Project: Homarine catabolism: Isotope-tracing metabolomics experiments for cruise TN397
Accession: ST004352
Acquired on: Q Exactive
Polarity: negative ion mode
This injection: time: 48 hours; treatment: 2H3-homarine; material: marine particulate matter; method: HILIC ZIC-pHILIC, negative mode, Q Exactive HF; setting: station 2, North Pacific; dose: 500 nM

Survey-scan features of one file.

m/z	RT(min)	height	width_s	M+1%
124.9904	8.47	1.1e6	17	4
61.9871	8.49	2.3e6	17	-
75.0076	8.62	6.6e5	34	-
244.0827	8.65	1.3e6	23	11
61.0166	8.68	7.5e5	10	-
151.0253	8.93	1.4e6	36	12
150.0413	9.00	8.6e5	13	6
208.9343	9.02	8.0e5	45	-
106.0400	9.11	8.1e6	8	6
107.0352	9.11	3.9e6	4	5
61.9871	9.11	2.6e6	27	-
83.0239	9.11	1.6e6	19	4
132.0557	9.11	1.6e6	4	7
109.0396	9.11	1.3e6	4	6
121.0509	9.11	1.2e6	4	-
145.0511	9.11	1.1e6	4	-
131.0353	9.11	9.6e5	4	-
91.0290	9.11	8.6e5	7	5
133.0510	9.11	8.4e5	4	-
134.0350	9.11	7.8e5	4	-
118.0400	9.11	7.5e5	4	-
246.0572	9.11	7.1e5	112	10
122.0349	9.11	6.7e5	4	-
148.0507	9.11	6.5e5	4	-
124.9904	9.11	6.4e5	4	-
120.0557	9.11	6.1e5	4	-
61.9871	9.46	2.2e6	16	-
152.9950	9.55	9.0e5	12	4
155.0011	9.57	4.9e6	77	3
61.9871	9.57	2.5e6	10	-
244.0827	9.80	1.4e6	13	10
162.0956	10.00	1.0e6	13	7
141.0660	10.06	1.1e6	11	6
167.0125	10.14	1.1e6	23	4
154.0171	10.29	2.3e6	17	-
245.0431	10.53	7.3e6	10	10
163.0795	10.56	4.8e6	10	5
135.0289	10.56	3.5e6	13	5
145.0688	10.56	6.6e5	10	5
74.9390	10.61	7.6e5	48	-
87.9715	10.63	1.0e6	54	-
193.9786	10.63	7.3e5	50	-
142.9720	10.66	1.1e6	45	-
195.9756	10.66	9.8e5	45	-
70.9449	10.67	4.5e6	59	-
72.9419	10.67	3.7e6	59	-
140.9749	10.67	1.1e6	50	-
89.9685	10.67	7.4e5	42	-
96.9686	10.83	2.1e7	95	1
289.0698	10.83	4.5e6	12	10
61.9871	10.83	2.7e6	71	-
124.0063	10.84	1.3e7	10	2
208.9343	10.84	1.0e6	20	-
107.0352	10.86	1.4e6	12	-
217.0482	10.86	1.1e6	7	8
83.0239	10.86	9.7e5	32	-
253.0929	10.88	6.2e5	11	9
61.0166	10.92	7.9e5	5	-
166.0536	10.98	6.3e5	45	-
80.9640	11.00	8.3e5	20	-
109.0396	11.01	7.7e5	13	-
109.0396	11.12	9.1e5	9	-
91.0290	11.12	6.8e5	26	-
172.9572	11.17	8.5e5	46	-
129.0183	11.20	8.5e5	12	-
61.0165	11.20	7.3e5	5	-
267.0723	11.24	1.8e6	10	11
80.9640	11.26	8.3e5	11	-
91.0290	11.29	6.2e5	4	-
195.0505	11.32	1.0e6	20	6
145.0610	11.33	2.9e6	10	6
88.0392	11.33	8.7e5	9	-
131.0452	11.37	9.8e5	9	5
80.9640	11.47	9.5e5	38	-
91.0290	11.49	7.5e5	17	-
61.0166	11.52	7.9e5	5	-
165.0186	11.53	5.8e6	8	8
121.0284	11.53	2.3e6	8	8
104.0342	11.53	6.8e5	4	-
115.0026	11.55	2.1e6	11	4
214.0483	11.56	4.4e6	8	7
318.0961	11.56	1.5e6	12	11
171.0057	11.56	1.2e6	12	-
104.0342	11.58	9.2e5	5	-
188.0559	11.62	1.5e6	14	8
83.0239	11.67	1.5e6	38	-
109.0396	11.67	1.2e6	30	-
76.9688	11.68	1.2e6	32	-
94.9794	11.71	2.2e7	43	-
61.0173	11.71	7.1e5	20	-
95.9790	11.73	1.2e6	16	-
96.9763	11.73	8.1e5	39	-
61.9871	11.74	2.8e6	39	-
61.0005	11.77	6.8e5	45	-
102.0549	11.80	5.1e6	18	5
211.0373	11.80	7.3e5	11	-
146.0449	11.82	3.9e7	19	6
128.0343	11.82	3.9e6	19	-
109.0396	11.82	1.1e6	25	-
132.0557	11.83	8.1e5	10	-
61.0168	11.86	9.7e5	5	-
74.0235	11.86	6.4e5	15	-
317.0549	11.97	1.6e7	16	10
61.9871	11.97	2.4e6	53	-
160.0607	12.17	6.2e5	11	8
61.0165	12.19	8.0e5	4	-
132.0292	12.26	8.2e6	13	1
88.0392	12.28	1.1e6	14	4
91.0290	12.40	8.4e5	49	-
80.9640	12.45	8.7e5	17	-
68.0129	12.45	7.4e5	12	-
76.9868	12.45	6.2e5	4	-
172.9572	12.50	1.3e6	27	-
80.9640	12.51	8.9e5	14	-
105.0447	12.54	6.7e5	15	-
68.0129	12.59	6.6e5	5	-
147.0290	12.70	1.6e6	15	6
117.0182	12.73	2.0e6	12	-
171.0057	12.75	1.6e6	21	-
80.9640	12.78	1.1e6	6	-
61.9871	12.79	2.2e6	4	-
136.0507	12.79	7.4e5	21	-
167.9965	12.81	6.6e5	11	-
145.0133	12.82	1.7e6	12	-
80.9640	12.85	1.0e6	5	-
76.9868	12.85	6.9e5	6	-
101.0233	12.85	6.1e5	14	-
61.0172	12.87	8.0e5	4	-
61.9871	12.90	2.3e6	6	-
82.0399	12.95	9.3e5	36	-
82.0287	12.95	7.8e5	33	6
76.9868	12.95	7.7e5	22	-
121.0509	12.95	6.9e5	24	-
136.0507	12.96	8.4e5	10	-
61.9871	12.98	2.3e6	5	-
90.9702	12.98	6.7e5	13	-
98.9657	12.99	1.9e6	26	-
120.0557	12.99	7.7e5	36	8
122.0349	13.08	6.9e5	23	-
65.0133	13.13	1.7e6	75	-
145.0511	13.13	1.2e6	47	9
136.0507	13.13	9.7e5	8	-
82.0287	13.13	8.5e5	42	-
106.0400	13.15	1.4e7	46	5
107.0352	13.15	3.7e6	46	5
83.0239	13.15	3.4e6	43	4
109.0396	13.15	3.1e6	51	7
91.0290	13.15	2.6e6	56	6
132.0557	13.15	2.0e6	46	8
92.0243	13.15	1.7e6	17	-
68.0130	13.15	1.3e6	42	-
105.0447	13.15	1.1e6	42	-
120.0557	13.15	1.0e6	18	-
148.0508	13.15	9.6e5	43	-
131.0354	13.15	9.0e5	38	6
130.0401	13.15	8.9e5	37	9
81.0446	13.15	8.9e5	62	-
163.0618	13.15	8.3e5	45	-
121.0509	13.15	8.2e5	22	6
134.0350	13.15	8.0e5	33	-
118.0400	13.15	7.2e5	38	8
133.0510	13.15	6.9e5	43	-
95.0239	13.15	6.4e5	41	-
61.0174	13.15	6.3e5	6	-
110.0349	13.15	6.3e5	22	-
124.0506	13.15	6.3e5	42	-
157.0512	13.15	6.2e5	36	11
171.0669	13.15	6.2e5	44	10
150.0664	13.15	6.2e5	41	-
61.9871	13.16	2.2e6	11	-
66.0085	13.16	7.4e5	29	-
90.9702	13.16	6.5e5	4	-
92.0242	13.22	1.3e6	8	-
175.0241	13.24	1.7e6	10	8
61.0166	13.24	9.4e5	7	-
90.9702	13.26	6.7e5	9	-
165.0186	13.27	7.3e5	11	9
61.9871	13.29	2.0e6	7	-
134.0350	13.30	6.8e5	37	-
82.0399	13.43	8.3e5	24	-
133.0133	13.46	7.6e6	11	1
98.9657	13.46	1.5e6	28	-
61.9871	13.54	1.9e6	11	-
81.0446	13.60	7.3e5	8	-
91.0290	13.63	1.9e6	17	-
131.0354	13.63	6.6e5	17	7
61.9871	13.65	1.9e6	6	-
80.9640	13.65	1.1e6	15	-
61.0173	13.65	6.3e5	7	-
132.0557	13.66	1.6e6	14	-
92.0243	13.66	1.2e6	29	-
82.0399	13.66	7.7e5	10	-
61.9871	13.74	2.0e6	7	-
81.0446	13.74	7.1e5	16	-
91.0290	13.88	1.7e6	11	-
61.9871	13.90	2.0e6	18	-
98.9657	13.91	1.3e6	35	-
179.0555	13.91	1.1e6	10	8
76.9868	13.96	7.7e5	4	-
136.0507	13.96	7.3e5	6	-
90.9702	13.99	8.2e5	48	-
107.0352	14.04	1.5e6	4	-
91.0290	14.04	9.7e5	5	-
106.0399	14.13	4.2e6	7	-
61.9871	14.15	1.7e6	5	-
107.0352	14.15	1.1e6	7	-
91.0290	14.15	7.7e5	6	-
132.0557	14.15	6.3e5	7	-
74.9926	14.18	8.0e5	130	-
90.9702	14.24	8.9e5	19	-
97.9582	14.47	1.2e6	3	-
61.0174	14.50	1.2e6	10	-
106.0399	14.51	8.8e6	6	-
97.9583	14.51	8.2e6	4	-
83.0239	14.51	4.0e6	5	-
213.0782	14.51	2.8e6	296	-
82.0399	14.51	9.4e5	4	-
157.0150	14.51	8.1e5	58	-
97.0085	14.53	4.8e6	5	-
61.0166	14.53	2.3e6	5	-
80.9640	14.53	1.1e6	103	-
196.9228	14.54	1.4e7	17	-
96.9085	14.54	5.7e6	7	-
505.8566	14.54	7.0e5	12	-
195.9264	14.56	2.4e6	17	-
115.0754	14.56	6.4e5	47	-
96.9589	14.57	1.2e9	18	0
292.8951	14.57	3.3e6	13	-
97.2065	14.57	1.1e6	15	-
96.7121	14.57	1.0e6	6	-
194.9270	14.59	1.5e8	17	0
97.9583	14.59	9.9e6	10	-
79.9562	14.59	4.4e6	17	-
176.9163	14.59	1.7e6	15	-
330.8420	14.59	6.7e5	18	-
390.8627	14.59	6.5e5	7	-
96.9419	14.60	2.2e6	8	-
316.8610	14.63	7.6e5	20	-
61.0006	14.65	1.1e6	32	-
216.9091	14.65	9.4e5	26	-
97.0087	14.66	2.9e6	6	-
61.0167	14.66	1.7e6	7	-
96.9408	14.68	2.1e6	18	-
214.0705	14.70	1.5e6	60	-
96.7123	14.70	9.5e5	5	-
314.8645	14.71	2.1e6	22	-
191.0191	14.71	7.6e5	15	-
97.0103	14.73	9.2e5	6	-
212.0747	14.74	2.5e7	766	-
61.9961	14.76	1.2e6	37	-
98.9657	14.77	1.3e6	57	-
61.0011	14.77	9.4e5	7	-
106.0399	14.79	1.8e6	8	-
61.9952	14.81	1.1e7	57	-
216.8966	14.81	7.5e5	29	-
61.0173	14.85	8.8e5	9	-
61.9871	14.87	2.0e6	41	-
62.9961	14.90	7.4e6	847	-
96.9088	14.90	9.9e5	8	-
136.9391	14.91	1.1e6	26	-
191.0192	15.14	1.3e6	17	-
61.9871	15.15	1.7e6	8	-
106.0400	15.17	4.1e6	5	6
83.0239	15.17	1.5e6	6	-
107.0352	15.17	1.2e6	5	6
109.0396	15.17	1.2e6	5	6
91.0290	15.17	8.6e5	13	6
65.0133	15.17	7.2e5	7	-
61.0166	15.18	6.5e5	11	-
88.9869	15.20	2.5e6	16	2
74.9926	15.42	8.4e5	35	-
61.9871	15.47	1.5e6	24	-
107.0352	15.50	1.2e6	7	-
80.9640	15.50	8.6e5	54	-
65.0133	15.50	6.3e5	7	-
98.9657	15.58	1.1e6	58	-
91.0290	15.65	7.6e5	16	-
116.9275	15.85	6.9e5	12	-
61.9871	15.97	1.3e6	7	-
107.0352	16.01	6.4e5	9	-
106.0400	16.05	2.6e6	9	-
109.0396	16.05	9.0e5	10	-
61.0165	16.09	6.8e5	5	-
61.9871	16.18	1.5e6	13	-
92.0243	16.22	9.3e5	7	-
90.9702	16.26	1.1e6	81	-
80.9640	16.34	7.2e5	10	-
98.9657	16.45	7.9e5	9	-
74.9926	16.51	1.0e6	71	-
80.9640	16.60	9.3e5	8	-
98.9657	16.62	7.7e5	5	-
68.0129	16.63	1.2e6	11	-
90.9702	16.67	1.2e6	8	-
80.9640	16.70	9.6e5	6	-
61.9871	16.73	1.6e6	44	-
74.9926	16.73	1.2e6	9	-
68.0129	16.73	1.1e6	11	-
76.9868	16.73	6.6e5	10	-
82.0287	16.74	7.3e5	14	-
65.0133	16.76	1.6e6	47	-
81.0446	16.76	7.1e5	47	-
61.0166	16.76	6.2e5	11	-
82.0399	16.79	7.2e5	39	-
90.9702	16.82	1.2e6	14	-
82.0286	16.88	7.3e5	7	-
122.0349	16.90	6.8e5	9	-
105.0447	16.90	6.4e5	31	-
116.9275	16.96	1.0e6	47	-
82.0287	16.96	7.5e5	15	-
106.0400	16.98	8.4e6	66	-
74.9926	17.02	1.1e6	16	-
120.0557	17.04	6.5e5	56	-
107.0352	17.05	3.0e6	46	-
83.0239	17.05	2.8e6	47	-
109.0396	17.05	2.5e6	47	7
96.9590	17.05	2.3e6	4	-
91.0290	17.05	1.8e6	47	7
132.0557	17.05	1.4e6	47	10
92.0243	17.05	1.2e6	36	-
68.0130	17.05	1.1e6	24	-
145.0511	17.05	8.7e5	47	11
136.0507	17.05	8.0e5	46	-
122.0349	17.05	7.0e5	16	8
148.0508	17.05	6.8e5	47	-
121.0509	17.05	6.6e5	24	-
66.0085	17.05	6.4e5	48	-
96.9687	17.09	4.9e6	7	-
98.9657	17.09	2.0e6	6	-
61.9871	17.09	1.7e6	16	-
90.9702	17.12	1.2e6	10	-
92.0243	17.12	1.1e6	8	-
82.0399	17.16	6.6e5	8	-
80.9640	17.18	1.1e6	11	-
98.9657	17.21	6.5e5	6	-
82.0287	17.23	6.5e5	5	-
116.9275	17.37	1.1e6	13	-
80.9640	17.38	7.7e5	4	-
90.9702	17.52	1.3e6	25	-
80.9640	17.57	7.7e5	17	-
106.0400	17.62	7.3e6	4	5
83.0239	17.62	2.6e6	4	3
109.0396	17.62	2.2e6	4	5
107.0352	17.62	1.9e6	4	5
91.0290	17.62	1.4e6	4	5
65.0133	17.62	1.1e6	4	-
92.0243	17.62	1.0e6	4	-
132.0558	17.62	9.9e5	3	9
68.0130	17.62	9.7e5	4	-
145.0511	17.62	7.3e5	3	-
136.0507	17.62	6.9e5	4	-
122.0349	17.62	6.1e5	4	-
80.9640	17.73	7.9e5	6	-
109.0396	17.76	8.4e5	8	-
61.0165	17.77	7.2e5	6	-
90.9702	17.96	1.5e6	26	-
106.0399	18.04	6.6e6	6	5
107.0352	18.04	1.9e6	6	5
109.0396	18.04	1.7e6	8	-
91.0290	18.04	1.2e6	8	-
132.0557	18.04	1.0e6	6	-
92.0242	18.04	8.1e5	6	-
145.0511	18.04	6.6e5	6	-
61.0165	18.10	6.2e5	5	-
61.9871	18.18	1.0e6	14	-
80.9640	18.18	8.7e5	37	-
106.0400	18.20	5.5e6	6	-
83.0239	18.20	2.0e6	5	-
109.0396	18.20	1.7e6	6	-
107.0352	18.20	1.5e6	6	-
90.9702	18.20	1.5e6	23	-
65.0133	18.20	9.5e5	4	-
132.0558	18.20	8.5e5	6	-
92.0243	18.20	7.6e5	4	-
68.0129	18.20	7.5e5	4	-
136.0506	18.43	6.2e5	7	-
61.9871	18.45	1.2e6	17	-
96.9590	18.48	1.9e6	4	-
90.9702	18.51	1.4e6	8	-
61.9871	18.59	1.3e6	13	-
80.9640	18.68	8.7e5	26	-
90.9702	18.70	1.4e6	17	-
76.9868	18.70	1.0e6	4	-
61.9871	18.74	1.3e6	7	-
92.0243	18.74	1.1e6	23	-
68.0129	18.74	9.5e5	27	-
82.0399	18.74	6.1e5	26	-
238.8916	18.77	1.6e6	11	-
118.9411	18.79	7.7e5	12	-
96.9686	18.85	2.1e6	90	-
61.9871	18.87	1.4e6	13	-
98.9657	18.87	7.7e5	65	-
80.9640	18.88	9.6e5	11	-
136.0506	18.93	7.9e5	38	-
131.0353	18.93	6.5e5	41	9
92.0242	18.95	1.2e6	21	-
61.0165	18.95	8.2e5	7	-
82.0399	18.95	7.0e5	12	-
81.0446	18.95	6.9e5	40	6
90.9702	18.99	1.4e6	7	-
80.9640	19.08	1.0e6	30	-
